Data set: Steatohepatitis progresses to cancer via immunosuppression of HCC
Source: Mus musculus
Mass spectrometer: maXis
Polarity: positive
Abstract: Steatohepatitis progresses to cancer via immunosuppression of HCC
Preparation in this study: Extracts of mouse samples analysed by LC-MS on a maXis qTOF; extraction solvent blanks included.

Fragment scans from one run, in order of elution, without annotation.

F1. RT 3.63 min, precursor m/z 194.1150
#m/z Abund
194.1184 1000
153.0426 167
165.1311 167
188.9723 167
191.0157 167
124.9615 162
178.9856 151
136.0451 141
159.0558 126
184.1180 126
149.9404 121
152.9444 111
167.0186 106
173.9748 101
179.9944 101
108.9697 96
172.9769 86
152.9288 61
132.9251 56

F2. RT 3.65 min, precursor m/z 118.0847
#m/z Abund
118.0854 1000
80.0073 109
98.9781 106

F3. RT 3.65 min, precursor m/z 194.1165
#m/z Abund
194.1135 1000
177.0013 108
113.0502 104
135.0408 104
107.9291 96
128.9650 84
104.9645 68
164.9873 60

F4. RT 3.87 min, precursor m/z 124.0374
#m/z Abund
124.0385 1000
113.9631 132
110.0111 49
90.9444 48
102.9710 46

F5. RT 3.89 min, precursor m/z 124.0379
#m/z Abund
124.0369 1000
113.9611 288
79.0550 91
80.0525 67
110.9475 65
102.9710 46
115.9315 43
113.9889 32

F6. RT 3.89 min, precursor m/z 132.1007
#m/z Abund
132.0999 1000
86.0964 405
113.9626 157
93.0174 127
87.9607 49

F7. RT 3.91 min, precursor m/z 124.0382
#m/z Abund
124.0370 1000
113.9615 115
110.0004 45
84.9573 43
80.0482 39
114.9632 36
109.9433 30
76.0414 27

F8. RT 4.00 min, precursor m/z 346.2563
#m/z Abund
346.2527 1000
208.0063 231
255.0409 192
328.9496 171
209.0399 167
147.1155 158
171.1039 158
277.1051 150
249.1798 145
162.0190 141
163.0592 141
113.1032 137
166.9762 137
298.1920 137
122.1012 132
146.0873 132
230.1829 128
291.1579 124
305.2188 120
138.9964 111
202.1158 111
207.1097 111
288.1365 111
235.0201 107
95.0800 103
227.1223 103
261.1476 103
317.6635 103
173.1113 98
182.0808 98
185.0408 98
255.1464 98
291.0451 98
119.0809 94
155.1036 94
300.9673 94

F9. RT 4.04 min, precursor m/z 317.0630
#m/z Abund
317.0613 1000
302.0381 598
274.0428 480
149.0601 130
255.1563 110
307.9411 107
113.0705 99
228.0443 94
208.9482 78
227.1188 76
275.0464 76
273.9431 70
150.0822 68
283.1937 68
167.0660 65
253.0516 60
301.0552 60
315.1895 60
181.9058 55
160.9992 52
311.1221 52
145.0986 44
237.0932 44
234.9871 42
287.9219 42
294.9715 42
296.0490 42
302.1723 34
252.1039 31
234.1131 29

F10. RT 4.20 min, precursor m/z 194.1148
#m/z Abund
194.1140 1000
135.0440 211
131.0016 157
148.0046 135
187.1160 102
164.9772 99
133.0850 90
89.0611 87
182.0109 87
178.9752 84
135.0989 75
149.0115 66
177.0029 66
143.0831 63
151.0984 63
170.9690 63
182.1142 63
91.0509 60
152.9353 57
184.9873 54
148.9835 51
161.9623 45
191.9742 42

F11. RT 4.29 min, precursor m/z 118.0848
#m/z Abund
118.0865 1000
103.0232 99
75.0098 88
106.0239 88
89.0110 76

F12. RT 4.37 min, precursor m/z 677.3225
#m/z Abund
187.0619 1000
457.3668 785
127.0375 776
439.3637 728
247.0787 702
141.0187 355
109.0250 329
159.0260 324
201.1622 303
163.0587 290
380.1311 268
651.4100 263
177.1643 259
283.0764 215
219.1726 211
339.0937 193
169.0502 184
205.1618 180
633.4041 180
207.1663 175
501.1522 167
130.0508 162
175.1145 162
110.0292 158
188.0567 158
265.0941 158
399.3051 158
415.1660 158
530.2046 158
585.5576 158
86.0955 154
319.0652 154
421.2646 154
222.1778 149
229.0553 149
287.2509 149

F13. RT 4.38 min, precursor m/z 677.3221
#m/z Abund
187.0580 1000
247.0814 723
439.3505 498
127.0354 287
177.0564 273
219.1691 249
651.4115 249
442.2145 239
159.0279 225
492.1454 215
159.0907 211
608.8351 201
188.0571 191
633.3871 191
97.0336 187
81.0350 177
571.7985 172
508.0552 167
399.1896 163
402.1776 163
440.7185 163
617.3179 163
440.3635 158
571.2418 158
652.2826 158
331.1565 153
395.0214 153
455.1868 153
457.1139 153
540.5798 153
544.2449 153
117.0130 148
437.2064 148
453.0946 148
661.2777 148
257.1853 144

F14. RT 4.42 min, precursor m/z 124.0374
#m/z Abund
124.0374 1000
96.0477 54
92.8696 42
97.0262 34
109.9407 28
80.0514 25

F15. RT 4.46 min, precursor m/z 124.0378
#m/z Abund
124.0376 1000
113.9659 64
80.0490 55
90.9482 55
115.0466 31

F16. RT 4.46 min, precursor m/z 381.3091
#m/z Abund
381.3062 1000
339.2207 271
217.1412 229
97.9915 211
363.2975 183
379.1698 183
202.1233 166
220.1413 162
346.2732 148
169.0682 130
203.1236 130
216.1351 127
320.2068 127
379.0197 120
188.1133 116
270.1514 116
315.0056 116
364.2633 113
139.0503 109
195.1402 109
300.0457 109
379.2825 109
134.9755 106
350.0625 106
84.0834 102
117.0747 99
278.9703 99
99.0531 95
229.1489 95
313.1734 92
185.0914 88
343.1636 88
174.0487 85
202.9930 85
360.2482 85
378.7180 85

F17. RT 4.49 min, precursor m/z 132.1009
#m/z Abund
132.0996 1000
86.0958 644
127.0282 115
126.9961 84

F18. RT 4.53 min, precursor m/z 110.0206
#m/z Abund
87.0051 1000
96.0294 198
78.0007 180
96.0100 157
98.0149 128

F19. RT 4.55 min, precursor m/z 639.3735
#m/z Abund
593.3369 1000
468.2495 871
639.3811 595
344.1714 587
469.2498 394
591.3162 383
466.2286 337
637.3698 318
285.1639 273
594.3276 224
637.2581 189
438.2030 186
467.2305 163
568.6068 159
339.2187 151
359.1575 151
211.1192 148
321.2107 148
517.2501 148
345.1731 144
437.2153 144
482.7591 144
329.1416 140
182.9983 133
285.0449 133
426.1548 133
549.2055 133
598.2606 133
109.0318 129
482.1772 129
539.8860 129
592.3310 129
596.3582 129
405.1665 125
175.1454 121
450.2156 121

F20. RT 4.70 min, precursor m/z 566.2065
#m/z Abund
543.1923 1000
445.2247 358
427.2153 250
525.1848 199
544.1993 156
428.2231 101
409.2036 97
446.2260 85
463.2378 84
545.1818 56
489.2085 47
564.3146 42
526.1854 40
371.2583 39
261.1940 36
365.6713 36
410.1985 32
563.3568 32
193.1281 30
339.1360 29
433.2304 28
499.2256 28
527.1791 28
563.2392 28
389.1620 27
464.2399 26
182.7772 25
435.2389 25
447.2410 24
228.1016 23
369.1831 23
444.8353 23
460.4632 23
112.0890 22
502.2461 22
539.4070 22

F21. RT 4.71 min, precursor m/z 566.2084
#m/z Abund
543.1937 1000
445.2267 393
427.2159 272
525.1840 242
544.1982 191
428.2198 139
446.2208 105
409.2045 68
525.2391 58
463.2306 56
527.2003 51
545.2038 50
369.1320 49
525.1224 46
563.3577 44
372.2643 43
309.1397 42
485.2359 41
415.2264 40
526.1905 39
120.0631 38
382.6663 38
237.0566 37
472.7506 37
428.0031 36
476.6934 36
236.1598 34
376.2953 34
526.4958 34
335.1726 33
376.1846 33
476.1616 33
498.1779 33
390.1123 32
433.2209 32
282.8732 31

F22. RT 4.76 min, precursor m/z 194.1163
#m/z Abund
194.1148 1000
135.0424 338
130.9986 113
132.9926 99
167.0271 99
171.0042 99
130.9680 95
156.0380 95
118.9985 92
128.9818 92
164.9803 85
131.9527 81
172.9747 70
166.9753 56
187.9961 53
149.0068 46
135.1016 39

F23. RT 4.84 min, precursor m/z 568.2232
#m/z Abund
545.2084 1000
527.1965 723
411.2189 365
393.2084 292
429.2309 246
546.2130 222
447.2410 209
528.1988 153
412.2249 141
394.2106 109
509.1917 105
430.2337 99
448.2437 83
465.2539 71
547.2131 53
492.1836 40
491.1751 39
356.2680 33
373.2711 31
529.1995 30
355.2691 28
527.6913 27
563.2197 21
568.2148 18
527.4648 17
411.1677 17
548.2161 16
413.2533 16
427.2209 16
527.1221 15
531.1949 15
545.0750 15
525.1894 14
431.1360 13
409.2109 13
147.0402 13

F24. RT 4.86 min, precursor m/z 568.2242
#m/z Abund
545.2073 1000
527.1985 569
411.2211 453
429.2282 271
447.2418 251
393.2083 199
546.2133 164
412.2245 146
528.1991 130
394.2139 98
509.1853 94
430.2311 73
547.2083 66
465.2531 45
448.2475 38
491.1855 37
529.2049 34
355.2626 31
373.2670 29
411.1750 27
492.1787 18
172.9379 17
410.2064 17
466.2532 17
530.1952 16
548.2239 16
429.1560 15
510.1919 14
381.2163 13
317.1460 13
414.2080 13
529.1371 13
549.2067 12
428.2152 12
270.2183 12
391.1898 12

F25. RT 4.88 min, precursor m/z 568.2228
#m/z Abund
545.2096 1000
527.1968 506
411.2190 347
429.2300 343
447.2404 240
393.2087 219
546.2111 209
528.2006 193
430.2322 111
547.2097 91
491.1745 90
412.2242 89
509.1896 76
394.2107 67
465.2547 63
355.2634 56
413.2267 38
373.2721 31
448.2415 30
509.1471 30
549.1908 30
427.2160 23
510.1963 22
529.2136 21
511.1994 19
566.3304 19
444.2979 18
492.1869 18
317.1512 17
450.0832 17
548.1193 17
227.1821 17
508.8844 16
564.2166 16
137.0180 15
303.1367 15

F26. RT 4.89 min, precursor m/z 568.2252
#m/z Abund
545.2091 1000
527.1993 610
411.2212 434
429.2317 314
393.2071 196
546.2116 196
491.1751 131
447.2401 123
509.1883 119
412.2238 118
529.2057 101
430.2325 79
528.2001 77
547.1989 60
465.2537 57
394.2088 50
487.2990 49
445.2089 49
448.2393 48
356.2655 40
355.2762 38
466.2454 35
351.0795 31
566.5872 30
380.1256 29
510.2033 29
375.1870 29
469.2581 29
143.0858 26
299.1266 25
493.1798 25
562.5225 25
285.1178 24
373.2908 24
451.9658 24
161.1308 24

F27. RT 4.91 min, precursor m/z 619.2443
#m/z Abund
527.1990 1000
619.2449 848
411.2192 498
545.2092 471
429.2288 353
447.2488 301
412.2196 239
255.1122 194
509.1860 177
393.2124 173
448.2529 170
394.2094 166
420.2135 152
117.0710 142
477.1890 131
252.1820 121
509.7462 121
299.7960 118
465.2540 118
616.3476 118
312.9920 114
387.0911 114
537.5225 104
372.1228 100
528.1957 100
617.2299 100
135.1168 97
159.0780 97
251.0567 97
491.1264 97
279.1262 93
402.2119 93
530.2015 93
535.2068 93
591.0973 93
131.0529 90

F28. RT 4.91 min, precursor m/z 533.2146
#m/z Abund
533.2153 1000
142.9361 930
417.2406 348
413.2593 320
184.0744 164
279.1604 164
495.2059 148
338.1001 135
126.1254 131
182.1177 123
207.0370 123
530.3237 123
239.1764 115
268.0949 115
489.3007 115
491.3442 115
355.2547 111
415.1462 111
166.0877 107
285.8664 107
400.3404 107
470.5037 107
509.2621 107
525.1638 107
193.0363 102
288.9673 102
295.1537 102
398.3100 102
469.5100 102
531.3671 102
96.0950 98
189.1211 98
259.1663 98
379.2578 98
415.3204 98
451.2319 98

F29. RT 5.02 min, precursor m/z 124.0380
#m/z Abund
124.0377 1000
110.0363 74
113.9609 63
80.0491 35

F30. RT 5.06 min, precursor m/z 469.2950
#m/z Abund
446.2792 1000
447.2409 974
465.2530 924
457.7867 844
429.2305 694
355.2610 661
419.2600 562
410.7570 532
458.2854 528
446.7762 452
410.2580 399
411.2179 309
145.0994 302
448.2483 289
448.7737 289
428.7678 246
431.2843 239
437.2773 229
428.2772 223
430.2899 216
373.2714 186
430.2300 186
447.2807 186
467.2498 169
420.2709 166
159.1152 153
419.7701 153
277.2177 146
356.2616 146
467.3088 140
225.1577 133
438.0074 133
174.9636 126
285.1503 126
446.2376 123
221.1411 120

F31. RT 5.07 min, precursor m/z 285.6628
#m/z Abund
224.1220 1000
233.1262 871
272.1511 845
263.1502 785
260.1479 767
242.1338 759
283.1587 638
274.1547 621
215.1153 517
206.1089 396
130.0467 345
178.1084 345
125.0442 319
177.0539 319
103.0781 310
233.0507 302
183.0811 293
186.8313 293
251.1481 284
263.0112 284
261.0233 259
169.0701 250
161.0697 233
184.0889 233
239.8085 233
199.1455 224
243.1372 216
156.0928 207
197.1060 207
235.1650 207
194.0936 198
174.9371 190
217.0553 190
242.0990 190
208.0297 181
251.1367 181

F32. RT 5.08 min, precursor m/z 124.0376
#m/z Abund
124.0370 1000
84.0559 45

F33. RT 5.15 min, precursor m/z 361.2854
#m/z Abund
361.2828 1000
344.2624 176
147.0777 109
203.1130 93
157.1008 82
123.1159 72
261.0841 70
341.2418 67
151.0745 59
343.2513 58
227.1747 56
145.0550 54
328.0811 53
165.0856 51
340.1140 51
246.1463 50
199.1564 48
277.2176 48
337.1966 48
359.1693 48
147.1126 46
118.0833 45
217.1163 45
176.1150 43
280.1702 43
302.2090 43
341.1123 43
161.0920 42
175.0798 42
175.1202 42
204.0686 42
253.1494 42
305.6802 40
107.0828 38
143.0823 38
171.0753 38

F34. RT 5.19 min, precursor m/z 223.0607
#m/z Abund
223.0610 1000
207.0281 379
189.1341 333
190.9989 252
182.9877 237
122.1047 136
118.9206 131
150.0121 131
182.1847 131
130.9986 116
180.9807 116
206.9661 111
98.9681 106
115.0311 101
182.9462 86
200.9683 86
205.1919 86
163.0373 66
125.0350 56

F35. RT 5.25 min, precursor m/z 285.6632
#m/z Abund
224.1223 1000
233.1300 821
272.1559 623
263.1488 504
215.1168 501
263.0055 241
260.1491 224
242.1349 190
214.1138 184
225.1272 147
199.1022 145
250.1341 136
234.1304 125
259.0470 122
170.0812 116
183.0994 113
184.1038 113
205.1119 110
216.1142 110
157.1002 102
167.1132 99
229.1540 99
274.1448 99
273.1491 96
181.0865 94
242.1608 94
265.1663 94
268.9621 94
252.1644 91

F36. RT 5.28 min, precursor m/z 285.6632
#m/z Abund
233.1278 1000
224.1220 927
215.1178 676
263.1481 634
272.1551 528
242.1344 503
254.1458 408
274.1556 264
206.1164 252
251.1373 237
236.1298 218
283.1541 210
260.1378 168
95.0856 148
245.1357 143
189.0824 141
230.1040 112
267.9569 112
199.0631 106
131.0865 98
177.0856 98
209.1110 98
196.0921 96
197.1038 96
196.1182 94
201.1643 91
180.0742 87
200.1183 83
253.8396 79
262.8553 79
274.7699 75
217.1212 71
149.0594 69
260.2291 69
262.8970 67
231.0727 65

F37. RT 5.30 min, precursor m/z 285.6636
#m/z Abund
224.1197 1000
254.1431 567
215.1208 492
233.1325 422
133.8859 278
255.8530 225
183.0793 214
265.1474 208
272.1547 198
261.1461 193
138.0614 187
242.1322 187
262.1370 182
136.0468 177
201.1043 177
214.9568 177
190.1683 171
197.1113 171
269.0847 171
274.1614 171
180.0604 160
243.0877 160
185.1252 155
150.0683 150
189.0468 150
263.1466 144
274.1340 144
207.1184 139
230.0590 139
246.0310 139
253.8203 139
260.1501 139
284.1519 139
182.0944 134
205.0092 134
263.0987 134

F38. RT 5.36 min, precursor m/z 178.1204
#m/z Abund
178.1211 1000
91.0526 84
166.0376 78
130.9977 76
112.9871 73
125.0187 60
137.0156 60
149.0101 57
161.0238 57
155.0269 39
119.0483 37

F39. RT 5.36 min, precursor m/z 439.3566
#m/z Abund
205.1936 1000
247.1689 734
400.0765 350
189.1689 308
261.1820 301
337.1785 287
437.2252 287
382.1121 280
151.0028 238
203.1766 238
217.1974 238
420.2823 238
191.1802 231
314.0650 231
197.9442 224
202.1074 224
363.1313 224
227.1799 210
163.1428 203
185.0258 203
209.0858 196
437.3379 196
139.0049 189
205.1710 189
154.1100 182
204.0674 182
320.1857 182
387.2944 182
136.1205 175
237.1119 175
320.1090 175
201.1617 168
246.1161 168
260.1687 168
393.1208 168
431.7780 168

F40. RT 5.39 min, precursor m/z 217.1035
#m/z Abund
217.1013 1000
193.1339 264
203.1540 227
185.0713 173
202.1333 141
95.0823 132
198.1243 132
95.9405 109
194.9836 109
205.0949 109
208.0637 105
167.0177 95
132.9231 91
149.0142 86
187.0780 82
179.0186 73
